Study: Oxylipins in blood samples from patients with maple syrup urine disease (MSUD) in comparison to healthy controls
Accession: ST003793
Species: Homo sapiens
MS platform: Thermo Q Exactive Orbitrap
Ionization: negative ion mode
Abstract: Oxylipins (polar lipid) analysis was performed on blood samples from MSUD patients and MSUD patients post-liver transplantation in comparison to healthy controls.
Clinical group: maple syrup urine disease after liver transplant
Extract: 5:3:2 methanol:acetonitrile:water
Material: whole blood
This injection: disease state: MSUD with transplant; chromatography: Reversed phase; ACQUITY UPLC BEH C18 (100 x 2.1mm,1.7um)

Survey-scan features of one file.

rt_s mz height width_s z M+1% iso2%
117 160.039 6.1e4 4 - - -
117 434.182 5.2e4 2 - - -
118 534.213 2.1e5 10 - - -
118 397.151 2.1e5 6 1 24 -
118 112.050 2.0e5 93 - - -
118 163.839 1.2e5 15 - - -
118 322.887 9.3e4 133 - - -
118 160.961 6.2e4 61 - - -
118 172.097 4.3e4 24 - - -
118 469.140 1.2e5 5 - - -
118 158.924 4.1e4 9 - - -
118 198.074 8.6e4 16 - - -
118 213.124 3.9e4 3 - - -
118 318.118 3.7e4 2 - - -
119 139.907 9.9e4 51 - - -
119 177.040 9.6e4 86 - - -
119 199.006 7.3e4 10 - - -
119 170.883 4.1e4 4 - - -
119 155.902 3.8e4 3 - - -
119 160.935 2.9e5 16 - - -
119 135.049 2.5e5 61 - - -
119 317.115 2.2e5 7 - - -
119 148.949 1.9e5 156 - - -
119 273.125 1.4e5 5 - - -
119 165.836 1.1e5 15 - - -
119 141.055 5.3e4 79 - - -
119 433.112 5.0e4 2 - - -
119 318.512 4.8e4 2 - - -
119 450.192 4.8e4 6 - - -
119 320.872 4.7e4 13 - - -
119 182.082 4.7e4 4 - - -
119 180.859 4.4e4 8 - - -
119 126.929 4.0e4 8 - - -
120 207.051 2.7e5 32 - - -
120 260.045 5.8e4 21 - - -
120 538.185 5.7e4 15 - - -
120 202.108 5.0e4 18 - - -
120 168.066 4.2e4 4 - - -
120 286.130 4.2e4 4 - - -
120 155.107 4.0e4 6 - - -
